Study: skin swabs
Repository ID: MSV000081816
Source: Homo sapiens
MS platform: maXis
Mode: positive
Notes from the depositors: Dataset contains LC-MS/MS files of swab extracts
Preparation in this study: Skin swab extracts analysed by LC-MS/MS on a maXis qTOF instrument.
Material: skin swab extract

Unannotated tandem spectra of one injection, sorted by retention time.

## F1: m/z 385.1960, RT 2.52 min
87.0459;56.1
89.0620;85.6
103.0365;100.0
104.0448;27.7
110.0316;32.6
129.0988;28.8
133.0864;76.8
163.1071;23.9
170.0759;36.5
176.1026;29.5
177.1132;83.1
192.0945;29.8
209.1179;30.2
213.1194;24.9
219.1232;23.9
221.1414;34.0
224.1108;27.0
226.1181;32.3
229.1143;25.6
235.1200;30.9
237.1383;33.7
253.1246;34.7
254.1545;35.4
283.1339;29.8
283.1783;33.7
284.1463;26.0
309.2237;23.9
315.1669;36.1
321.1316;34.0
322.2560;32.3
339.1966;42.1
345.1021;24.6
366.1789;35.4
368.2127;23.9
375.1146;29.8
383.3736;26.3

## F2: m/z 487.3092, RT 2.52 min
99.0419;2.8
118.0856;2.7
120.0857;2.8
125.0795;3.0
132.1065;2.8
144.0738;3.3
160.1045;5.1
204.1239;11.1
209.1042;3.9
220.1547;8.1
228.1213;4.6
229.1133;4.4
234.1456;3.3
244.1380;2.7
247.1320;5.2
247.1567;3.4
248.1472;29.5
249.1510;8.5
264.1380;3.6
282.1882;2.7
292.1713;28.5
293.1781;5.2
336.2009;10.4
337.1918;3.3
373.1441;3.9
380.2169;3.3
385.1899;2.8
414.2690;6.5
414.2966;5.2
424.2560;6.0
442.2639;100.0
443.2697;43.4
445.2621;2.8
472.2746;5.9
480.2976;3.4
481.2379;3.0

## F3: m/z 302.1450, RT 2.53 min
81.0693;27.1
121.0637;22.2
123.1146;34.0
132.0808;22.8
139.0464;30.4
147.0278;28.6
157.0697;25.2
159.0881;38.9
160.0966;31.6
170.0538;30.4
171.0789;18.5
172.0529;23.1
184.1046;35.9
201.1237;28.6
206.1165;22.2
219.1470;29.5
225.1444;21.6
230.1138;18.8
237.1596;24.0
249.1641;36.8
257.1442;37.1
263.1801;31.6
265.1587;23.7
266.1166;19.5
267.1228;17.0
273.1063;17.9
278.0458;18.2
283.0648;24.6
283.1212;14.9
285.1271;100.0
285.2328;16.7
286.0852;20.1
286.1484;24.6
287.1104;21.3
292.1032;21.9
300.2019;22.5

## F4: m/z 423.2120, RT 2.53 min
118.0689;19.4
130.0493;14.7
136.0747;45.0
146.0833;16.4
157.1290;18.6
163.0943;21.8
171.0306;18.8
182.0763;14.1
186.1231;15.8
189.0880;14.5
191.9788;16.2
199.0698;11.9
202.0872;11.5
228.1166;14.1
231.1196;18.8
242.1071;20.0
242.1328;14.5
248.1620;14.5
251.0919;14.3
269.1262;13.6
272.1433;14.7
280.1747;13.2
288.1463;13.6
292.1444;33.3
293.1367;18.1
295.1278;16.2
363.1639;19.0
363.1840;22.6
364.1646;15.8
380.2242;15.8
405.8027;23.4
412.3118;23.0
421.1260;11.9
421.1639;100.0
421.2066;17.5
421.2566;22.8

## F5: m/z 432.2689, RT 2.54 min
89.0606;6.9
133.0858;14.1
177.1117;8.1
221.1387;3.4
228.1206;3.6
371.2280;2.6
415.2548;100.0
416.2583;23.2
417.2649;3.4
430.2584;3.7

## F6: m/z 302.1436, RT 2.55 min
86.0942;18.3
102.0915;34.9
103.0937;20.6
130.0494;26.6
132.1018;25.2
143.1205;100.0
144.1127;8.0
170.1187;32.9
171.1084;54.2
172.1140;21.6
179.0667;26.6
182.1604;19.6
185.1520;22.9
187.0650;16.3
220.0975;21.3
245.0839;32.9
246.1351;30.2
249.0877;12.3
250.1676;25.2
254.1628;27.6
256.1399;29.6
267.0817;24.6
283.2066;28.6
285.2048;4.0
285.2588;27.6
286.1621;31.6
286.2332;26.6
300.1925;30.2

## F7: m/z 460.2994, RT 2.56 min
89.0583;6.4
91.0513;2.3
102.0596;2.3
103.0222;2.8
103.0402;4.9
133.0866;17.5
177.1115;10.1
215.0284;2.2
222.1247;3.2
254.1369;2.2
265.1636;2.0
308.1917;2.4
323.1910;2.2
349.1528;2.0
353.2155;4.6
371.2335;2.7
397.2074;2.1
413.8894;2.1
414.2661;2.2
415.2548;100.0
416.2570;23.4
417.2512;3.3
423.3101;2.2
439.5259;2.7
442.2116;2.0
442.2665;8.4
443.1989;2.5
443.2711;2.9
454.6594;2.4
457.2686;2.0
458.2968;4.0

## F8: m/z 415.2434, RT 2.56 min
86.0686;3.2
89.0610;39.1
107.0674;3.3
133.0851;100.0
134.0857;5.4
143.0794;3.3
164.1115;3.8
175.0976;4.1
177.1115;63.6
178.1132;4.4
179.1392;2.8
197.0806;3.3
209.0902;3.3
210.1146;6.3
216.1261;3.0
221.1415;20.3
222.1469;3.1
228.1188;9.3
228.1764;3.0
229.1225;3.7
250.1637;3.3
263.1506;3.5
265.0357;3.0
265.1640;13.0
266.1643;6.9
309.1920;3.8
323.0531;2.9
327.2067;6.2
351.1913;3.9
371.2269;15.3
372.2322;3.8
373.2452;3.1
381.2015;3.1
397.2433;3.8
399.1883;3.3
399.2244;3.6

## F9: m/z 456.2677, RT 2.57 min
109.0600;16.4
130.0865;13.5
140.0665;10.5
144.0761;16.4
165.0758;11.1
174.1140;20.9
175.1179;19.7
184.1224;13.2
185.1700;12.8
199.1091;9.9
218.1369;61.5
221.1087;9.5
241.0865;17.4
244.1381;10.5
253.1113;9.7
254.1364;20.0
262.1643;100.0
264.1302;13.3
273.1382;10.3
306.1914;98.3
350.2070;19.6
351.2235;11.6
394.2462;12.6
412.2498;13.0
413.0669;9.9
414.2701;28.1
415.2495;19.7
437.2699;10.3
438.2696;35.3
440.1510;10.0
442.2677;21.3
447.2080;11.1
449.2732;14.4
453.2089;13.0
454.2163;23.2
454.2816;18.0

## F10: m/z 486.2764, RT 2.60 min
88.0393;23.9
110.0749;25.0
154.1076;16.5
160.1004;23.2
176.1321;18.0
204.0908;20.4
204.1237;36.2
210.1580;18.4
217.1480;14.3
220.1490;27.0
224.0669;14.9
227.1052;13.8
248.1456;73.2
249.1568;16.4
255.1281;25.5
264.1815;24.6
273.0672;15.1
277.1143;39.2
292.1738;81.4
292.2124;18.8
293.1686;28.3
307.1868;19.5
336.2073;100.0
337.1450;15.3
362.8267;17.8
364.1862;18.0
366.2171;18.9
380.2213;33.1
383.1294;18.4
416.2477;13.6
424.2547;31.1
442.2664;61.2
443.2646;13.4
444.2347;13.4
458.2993;23.7
466.2068;18.6

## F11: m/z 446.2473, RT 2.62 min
86.0967;2.9
89.0583;7.7
102.0512;3.4
103.0389;25.7
131.0704;5.1
133.0874;15.8
147.0623;2.2
171.1528;5.0
175.1041;4.5
176.0445;2.6
177.1110;8.8
191.0895;5.0
199.1479;3.4
221.1362;4.9
226.1130;2.2
235.1173;11.6
245.1408;3.1
251.1007;2.7
256.1407;2.8
277.1200;2.3
279.1379;4.0
296.6742;2.7
297.1553;2.4
314.1725;2.8
323.1759;4.0
371.2380;2.6
372.2249;2.5
382.2212;2.8
391.2273;2.9
399.2372;2.4
429.2332;100.0
429.3317;2.7
430.2345;24.7
431.2388;4.0
439.2047;3.0
444.1240;2.7

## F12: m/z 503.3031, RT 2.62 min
160.0971;7.8
204.1237;31.8
205.1295;3.4
220.1538;2.4
226.1079;14.5
228.1228;4.0
248.1479;28.3
264.1776;6.1
292.1750;17.0
293.1815;3.8
299.0992;4.7
306.1941;2.9
308.2076;4.6
336.2008;20.8
337.2008;2.8
380.2274;13.9
381.2346;2.7
424.2581;2.5
456.2812;2.7
458.2912;12.2
459.2971;2.7
468.2876;5.6
486.2908;100.0
487.2945;29.2
488.3026;4.2
489.2900;2.6
501.2981;5.8

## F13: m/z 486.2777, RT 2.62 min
103.0543;9.0
116.0695;10.7
159.0948;6.6
182.0751;7.7
193.0974;8.3
196.1097;7.3
204.1225;70.4
220.1555;14.7
248.1501;85.5
249.1535;11.1
264.1818;11.1
277.1158;7.0
292.1747;100.0
307.1966;6.7
308.2045;10.7
336.2042;79.4
337.2053;16.1
356.1956;8.2
380.2334;10.6
380.2787;9.1
381.2310;9.3
396.2700;6.5
397.7162;8.7
412.2089;9.1
414.2715;8.5
442.2631;41.3
443.2102;9.4
451.2224;6.5
453.0332;6.7
458.3013;13.6
459.2999;12.2
468.2759;20.9
469.7762;6.7
470.2536;14.5
484.2723;8.0
484.3200;7.8

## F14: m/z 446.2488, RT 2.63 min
89.0594;6.5
99.0465;2.8
103.0402;18.7
104.0442;5.6
105.0561;2.5
119.0705;2.6
120.0813;2.7
131.0550;2.3
133.0879;14.7
147.0651;2.6
177.1106;4.8
191.0883;5.1
204.1247;2.9
235.1226;4.0
270.1444;2.3
279.1407;2.6
321.1497;2.6
323.1756;2.4
327.2041;3.9
332.2160;4.0
347.2125;2.4
350.1209;2.9
358.2076;2.8
368.1725;3.8
383.2248;2.8
391.2289;3.2
398.7385;2.6
404.6768;2.9
415.1728;2.3
428.2435;2.4
429.2337;100.0
429.3662;2.6
430.2357;20.8
438.2847;2.7
439.2876;2.9
444.2880;3.6

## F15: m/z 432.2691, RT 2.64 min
87.0588;5.4
89.0585;9.2
108.0781;5.9
113.0194;5.7
120.0436;4.7
120.0835;7.3
121.0637;5.0
131.0565;5.2
133.0828;9.5
134.0903;4.6
147.0679;4.4
171.0721;4.7
177.1131;16.7
182.0788;5.6
213.1213;12.5
223.1610;4.4
226.1025;26.0
227.1090;16.7
228.1201;57.9
229.1233;21.4
232.1217;4.8
240.1524;4.6
284.1564;4.5
300.1599;4.9
323.1438;6.4
326.1663;7.9
327.1971;6.8
333.6660;5.8
343.1405;5.0
371.2235;6.9
397.2036;6.7
412.2148;9.6
415.1281;5.4
415.2534;100.0
415.4048;4.5
416.2583;18.5

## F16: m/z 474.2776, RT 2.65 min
102.0527;7.3
116.0690;7.2
133.0889;30.7
142.0573;6.4
175.0790;9.1
182.0138;7.2
189.0794;5.7
195.1490;9.9
199.1876;5.9
205.1192;6.9
210.1118;5.8
218.1376;6.3
228.1183;7.8
231.1089;5.6
232.1608;8.4
260.0096;6.6
260.1236;6.8
268.1117;11.9
271.1143;100.0
271.1679;8.3
272.1197;11.4
275.1576;6.6
303.1677;5.6
306.1765;5.9
326.6822;6.2
354.7092;7.0
371.2225;9.3
399.6707;9.7
425.4708;8.1
429.2372;30.9
455.2600;6.4
456.2804;22.0
459.1849;7.0
459.2791;46.6
471.4846;7.7
472.3190;11.8

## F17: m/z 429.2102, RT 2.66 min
102.0529;4.3
129.1016;2.7
151.1101;3.8
157.0793;3.3
161.0359;3.9
163.0762;4.9
177.1165;7.0
219.1469;3.4
220.1321;2.9
226.1058;100.0
227.1039;18.7
228.1190;31.0
229.1541;4.8
231.1702;3.2
232.1512;2.7
233.1322;3.3
241.1043;2.7
245.0838;3.2
245.1816;3.1
247.1503;6.4
249.1564;3.1
267.1299;4.6
272.0869;3.7
299.1771;5.4
343.1534;3.2
355.2633;2.7
361.7116;3.5
371.1476;4.8
373.2054;3.9
375.1135;2.9
394.4052;4.8
409.2533;5.0
413.2233;4.1
422.2245;2.7
422.5020;5.6
429.2126;5.6

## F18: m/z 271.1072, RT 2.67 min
121.0350;40.8
171.1226;59.2
197.0845;89.3
229.0436;23.3
235.1332;100.0
237.1148;48.5
247.0215;31.1
252.1199;59.2
253.0383;68.0
269.1034;32.0
269.1446;67.0

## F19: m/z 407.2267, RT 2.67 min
116.0688;5.3
121.0422;5.8
133.1030;4.4
158.1185;44.9
167.0593;4.0
171.1187;5.3
185.0917;4.3
186.1141;10.7
188.0700;3.8
202.9477;3.6
204.1232;100.0
204.1700;4.4
205.1279;6.9
213.0473;4.5
226.1042;5.0
226.1574;4.0
227.1885;3.9
245.0765;5.2
252.9923;5.2
269.0869;6.1
290.1495;4.4
295.1260;4.0
295.1673;5.3
313.1917;4.4
314.2118;4.2
318.6693;4.4
335.2217;3.9
343.1474;7.0
347.1461;4.0
351.1589;3.6
363.1432;5.3
388.2187;5.0
389.1580;4.5
389.2812;6.6
391.1914;5.7
407.2258;38.0

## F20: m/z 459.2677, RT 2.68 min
87.0483;3.3
89.0598;41.9
91.0753;2.4
130.0828;2.4
131.0658;3.3
133.0865;100.0
134.0901;7.1
142.0601;2.5
175.0950;4.7
177.1123;48.0
178.1163;3.9
179.1306;2.4
182.0755;2.6
189.1070;2.4
203.1301;2.2
220.0752;2.2
221.1388;18.9
222.1402;5.8
225.0967;2.4
229.0128;3.6
235.1224;2.4
239.1446;3.4
265.1591;13.2
284.1972;2.3
309.2025;2.8
327.2027;6.2
353.2188;2.9
371.2205;11.2
375.7081;2.5
415.2630;7.1
416.2591;3.3
440.1801;3.0
441.2693;3.1
447.2462;2.5
454.9855;2.8
457.2617;3.1

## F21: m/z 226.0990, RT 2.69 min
97.9910;24.1
113.0200;100.0
161.0970;17.5
162.0096;49.1
167.1079;32.5
168.1424;34.4

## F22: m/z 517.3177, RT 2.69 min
142.0853;4.0
159.0805;4.9
159.1093;4.6
174.1118;11.1
180.0766;4.0
218.1401;27.2
225.1264;4.0
241.1151;4.6
242.0960;4.5
243.1383;4.0
262.1634;45.2
263.1659;4.2
304.1313;5.3
306.1909;51.6
307.1960;11.9
309.1438;4.2
350.2191;59.8
351.2171;11.5
370.1553;4.0
382.6761;4.4
394.2446;22.9
395.2499;4.4
413.1295;4.0
438.2673;13.7
458.2985;7.3
459.2898;10.5
460.1828;5.4
474.2561;5.6
482.3019;20.3
483.3037;8.8
499.2755;4.6
500.3070;100.0
501.3105;23.0
502.2722;4.4
502.3180;6.7
510.9431;4.3

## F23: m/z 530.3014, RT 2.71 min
86.0994;9.8
118.0897;6.8
130.1060;11.2
176.1284;14.5
204.1226;44.7
205.1287;11.4
209.1136;8.6
213.1595;10.2
220.1524;11.4
245.1830;6.7
248.1469;91.7
249.1495;14.6
264.1786;22.0
266.0827;7.0
292.1755;100.0
293.1780;16.3
303.1644;6.8
309.1458;7.7
336.2029;82.1
337.2039;19.3
338.2137;8.6
352.2360;6.8
380.2305;75.6
380.2896;6.7
424.2534;28.9
434.5226;6.8
467.2819;8.8
469.2768;8.0
486.2885;33.3
497.1437;9.6
502.3248;22.5
513.3214;10.3
514.2875;11.1
527.3176;7.9
528.1173;7.2
528.2432;10.0

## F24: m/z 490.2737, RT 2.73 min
87.0426;2.6
103.0396;22.0
131.0717;3.6
133.0864;17.0
145.0494;2.7
147.0657;6.4
163.1013;2.8
175.0969;4.3
177.1148;9.1
191.0914;4.8
207.1325;3.5
221.1387;5.7
235.1170;8.5
244.0849;4.2
245.0767;3.5
251.1476;2.7
265.1603;5.5
279.1430;2.8
342.0631;3.5
347.1370;2.5
353.2014;5.1
356.2029;4.5
357.1736;3.5
385.1984;3.6
427.2544;6.3
449.2262;2.8
455.2469;5.6
456.6710;2.8
473.2572;100.0
474.2595;29.3
475.2605;3.3
484.7534;3.8
486.2835;2.4
487.9229;5.5
488.2345;3.5
488.2975;2.6

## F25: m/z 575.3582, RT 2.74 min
129.1048;13.5
151.0913;10.0
177.1170;12.0
183.8291;9.7
199.1818;10.7
205.1296;10.2
248.1483;13.6
251.1205;11.3
251.1508;14.1
263.1244;11.1
264.1849;14.1
292.1732;28.8
325.2136;9.8
336.1987;34.5
371.2440;10.3
378.7560;16.9
380.2292;28.3
422.7115;10.2
431.6909;11.6
454.2624;10.2
459.2924;9.9
460.2356;11.3
530.2409;10.3
530.3194;100.0
531.2446;10.7
531.3163;49.2
532.3110;14.6
535.3185;11.1
539.3216;10.4
559.5558;11.3
560.3307;19.5
563.8433;10.2
572.3491;14.8
572.8414;15.6
573.2924;18.2
573.3268;15.7

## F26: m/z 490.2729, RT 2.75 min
86.9588;4.5
89.0630;4.8
101.0648;7.5
103.0400;12.5
133.0884;12.2
159.0347;5.6
175.0972;7.7
176.1112;5.3
177.1139;10.8
181.0699;4.6
181.1048;4.7
208.1277;5.6
228.1175;4.3
233.0869;4.9
244.0950;5.7
265.1649;5.0
283.1979;4.7
301.1452;6.3
305.1837;5.3
323.1694;8.1
330.1347;4.3
388.3259;4.5
399.6940;5.4
403.2220;5.3
445.2421;5.2
447.2775;4.6
449.7906;5.3
451.8654;5.3
455.2469;4.3
466.9305;4.9
473.2575;100.0
474.2632;22.0
475.2823;4.9
479.7715;5.3
488.2336;6.9
488.2802;11.5

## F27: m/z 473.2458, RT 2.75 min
86.0953;36.3
89.0585;64.2
103.0369;75.5
110.0593;37.3
128.0672;42.2
143.1178;36.8
175.1187;55.4
177.1106;63.3
189.1315;35.3
201.1259;56.4
207.1164;37.7
211.0440;40.7
219.1241;39.7
229.1258;35.3
229.1533;54.9
232.1451;38.7
233.0617;42.2
235.1181;40.7
252.1290;52.5
253.1682;40.2
256.1141;41.7
265.1813;37.3
269.1859;37.3
279.1413;42.6
314.1769;41.2
349.7031;49.0
371.2340;39.2
378.2356;41.7
391.1616;35.8
391.2379;43.6
428.2793;61.8
435.2419;46.6
457.2874;36.3
459.2772;100.0
471.0995;35.8
471.2203;41.2

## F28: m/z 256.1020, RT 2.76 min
90.9460;6.4
93.0800;20.7
135.1156;18.0
139.0319;19.3
166.0399;16.6
167.0542;32.1
171.0748;18.9
174.9970;21.4
176.1067;13.0
182.1928;17.0
237.2225;14.8
238.0973;100.0
238.1384;9.1
239.2092;16.8
240.0983;38.4
246.1356;13.0

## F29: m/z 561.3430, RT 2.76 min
125.0982;4.1
174.1123;24.3
175.1180;12.1
186.1043;3.4
218.1368;28.9
262.1650;32.3
263.1651;3.4
274.1815;4.4
302.1393;4.2
306.1898;40.1
307.1926;11.5
319.1732;3.7
350.2191;15.8
350.2956;3.9
351.2165;6.1
375.0855;3.4
376.1517;3.4
394.2435;22.0
395.2442;6.1
416.2348;3.4
438.2638;13.3
439.2673;4.3
474.5222;3.8
482.2963;17.7
498.1954;3.4
501.9332;3.4
503.3126;3.7
516.3256;4.1
526.3282;13.9
527.3314;3.6
543.2501;5.3
543.2974;17.2
544.3308;100.0
545.3342;37.6
546.3398;3.8
558.3201;6.0

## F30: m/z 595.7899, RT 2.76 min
89.0564;25.6
101.0581;24.7
111.0442;26.1
133.0838;67.5
171.0667;25.6
177.1131;54.6
189.1135;42.5
192.1258;28.1
204.1349;30.2
215.0892;27.9
230.1163;33.9
247.1395;29.3
248.1246;42.8
264.1808;41.4
283.0944;26.7
293.1755;30.5
295.1702;25.3
296.6936;31.9
381.2258;27.9
404.2050;30.5
414.2168;34.2
419.1457;30.8
455.2067;25.0
525.2879;36.8
525.3198;39.6
533.2559;25.3
547.3417;43.7
573.0519;27.6
575.3447;68.1
576.3391;46.3
577.3364;91.6
577.3587;100.0
578.3398;52.3
578.3869;29.3
579.3538;25.9
586.7932;33.3

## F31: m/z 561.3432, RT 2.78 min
86.0950;3.5
129.1061;3.5
130.0759;3.1
133.0865;6.2
174.1157;13.1
185.1309;3.2
218.1368;41.7
241.1681;4.6
262.1628;48.0
264.1671;5.4
306.1908;74.8
307.1900;11.1
344.1285;3.0
350.2162;48.7
351.2206;7.4
389.1932;3.3
394.2441;35.0
395.2423;13.5
398.2477;3.3
438.2663;14.5
439.2648;6.5
451.2029;3.1
502.3239;5.1
517.2972;5.9
520.2209;3.3
526.3281;9.5
528.2907;3.3
542.3223;3.0
543.3016;6.4
544.3307;100.0
545.3292;22.2
546.3466;4.7
558.7885;3.7
558.8809;5.3
559.2788;2.9
559.6229;3.4

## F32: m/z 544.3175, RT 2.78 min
126.0530;6.4
129.0691;5.8
133.0863;5.8
145.0966;8.5
177.1154;8.3
185.1035;5.7
189.1216;5.9
218.1359;15.1
229.1552;5.9
242.1501;5.7
262.1651;56.4
263.1739;7.6
306.1906;100.0
307.1886;9.3
350.2190;84.1
351.2224;15.3
352.2313;9.0
364.1574;6.9
381.0967;5.7
394.2395;50.8
395.2589;9.1
438.2734;11.7
439.2879;7.0
445.2289;6.0
476.2263;5.7
482.3056;7.9
483.2897;7.5
503.2886;13.6
527.2332;6.0
527.3515;5.7
530.3236;26.9
530.4001;7.0
534.2623;10.5
541.2592;47.6
542.2638;36.7
542.6137;8.9

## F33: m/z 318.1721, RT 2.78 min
121.0777;51.6
132.0829;100.0
139.0893;54.7
159.0928;47.8
170.0425;46.6
188.1283;72.7
191.0034;46.0
199.1262;40.4
207.1107;29.8
217.1375;60.9
220.0683;18.6
253.1889;33.5
262.1654;36.6
264.1812;30.4
265.1050;29.8
265.1823;42.2
266.1369;41.0
267.0500;49.1
270.1234;38.5
275.1630;37.9
278.1967;41.0
281.1186;44.1
295.1028;60.3
300.1267;16.8
301.1254;56.5
301.1568;43.5
302.1641;39.1
308.1509;33.5
312.2087;48.5
316.1609;53.4
316.2184;36.6

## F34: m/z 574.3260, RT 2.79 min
143.0705;9.2
160.0966;20.1
172.1076;9.4
186.1181;12.5
204.1221;53.6
214.0662;9.3
232.1142;15.5
233.0750;10.8
248.1485;24.7
264.1786;11.7
275.1934;10.5
277.1538;17.2
292.1454;11.5
292.1741;68.0
293.1868;20.0
336.2008;100.0
337.2030;27.9
352.2319;14.8
380.2280;53.0
381.2330;20.5
400.3208;9.8
424.2606;45.3
464.0356;10.0
468.2785;15.6
486.2573;11.1
502.2421;11.3
512.3035;17.1
516.2387;10.6
517.2708;11.2
520.2394;13.8
523.3237;9.2
530.3273;15.5
546.3487;26.4
547.3510;13.3
558.2267;11.3
562.2776;16.2

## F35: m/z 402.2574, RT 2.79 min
103.0782;20.9
120.0775;23.0
126.0755;16.0
133.0866;44.2
136.0757;25.6
176.1237;31.1
183.0726;28.5
199.1759;16.0
225.1212;14.2
237.1305;18.9
241.1941;21.5
243.1665;15.7
250.0471;20.9
267.1084;23.0
273.1074;14.2
275.1299;24.1
280.1128;24.1
295.1710;23.3
327.1329;17.2
328.1471;24.4
334.7378;15.7
338.0830;27.0
341.1899;23.3
342.1525;16.9
350.2133;16.6
355.2287;15.7
357.1589;21.8
361.7107;31.4
368.2025;15.7
369.1441;18.3
371.2223;25.9
385.2459;100.0
393.6901;34.9
394.6943;29.4
400.2477;23.0
400.2960;22.1

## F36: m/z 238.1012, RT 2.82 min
120.0811;37.2
121.0837;3.8
166.0860;27.8
192.1017;100.0
193.1054;11.4
220.0955;8.1

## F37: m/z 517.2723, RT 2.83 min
103.0318;39.1
116.0688;21.3
119.0714;30.3
125.0588;27.2
131.0698;29.6
133.0853;54.0
147.0564;23.6
175.0391;24.4
177.1159;23.9
191.0917;23.1
212.0586;23.9
219.1365;24.7
220.0094;22.6
231.1758;29.8
235.1219;40.4
247.1322;27.0
252.1472;30.6
260.0875;31.6
277.0681;39.6
279.1277;51.9
280.1182;30.6
280.1427;22.4
282.0764;23.1
283.0745;26.0
283.1498;23.9
298.9976;22.4
310.2033;21.6
313.1094;22.1
319.0962;22.6
385.2473;23.9
401.8966;25.7
457.2630;31.4
498.2192;22.6
503.3071;100.0
514.5515;26.7
514.6069;35.2

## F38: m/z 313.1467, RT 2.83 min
103.0395;17.8
105.0681;7.4
107.0883;16.6
113.1419;9.7
117.0903;12.3
120.0792;100.0
120.8521;5.0
127.0749;11.2
129.1573;8.9
155.0850;10.9
163.0890;12.6
166.0869;18.5
185.1351;3.6
188.0367;10.0
205.0456;7.1
207.0744;15.0
209.1154;7.9
219.1348;10.0
239.1658;18.8
259.1284;5.0
267.1439;11.0
277.1518;12.4
285.1266;10.9
295.1220;14.5
295.1778;12.3
296.1895;17.4
297.0602;12.6
297.2344;12.0
311.1556;36.2

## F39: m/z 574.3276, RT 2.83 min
99.0912;42.7
100.0759;41.2
126.0905;49.0
129.1003;65.7
171.1136;100.0
173.0928;38.7
174.1367;41.7
184.1356;41.2
192.0141;87.3
195.1412;36.3
201.1158;36.3
207.0847;59.3
212.0969;50.0
248.1410;56.9
284.1674;36.8
295.1186;37.7
335.1284;43.6
335.1494;48.5
336.1065;43.1
337.1613;50.0
338.1193;84.3
380.2320;44.6
389.1732;36.3
397.0811;40.2
441.3009;36.3
457.2629;48.5
480.2052;39.2
504.2929;37.7
506.2634;45.1
514.5516;50.5
529.1281;36.3
558.3151;55.9
563.2758;37.3
569.0496;41.2
571.3145;38.7
574.3295;82.4

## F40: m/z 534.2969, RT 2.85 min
99.0552;35.7
103.0387;31.8
121.0842;29.0
127.0870;46.7
133.1149;31.4
188.1362;35.3
209.0547;30.2
232.1505;29.0
235.1128;35.7
241.0927;36.5
253.1327;31.0
255.1748;40.0
256.0542;31.0
265.1422;40.4
300.1510;30.2
304.1536;54.5
324.1308;30.2
349.1819;38.8
365.1894;34.1
372.2013;40.4
377.1520;31.0
381.1222;29.8
381.2524;47.8
392.1154;29.0
408.2607;30.6
417.2732;43.9
446.0910;35.7
446.2301;33.3
451.2654;45.1
480.2546;37.6
510.2502;29.0
514.3245;32.2
517.2394;31.0
517.2776;100.0
531.2681;72.6
532.3322;61.6
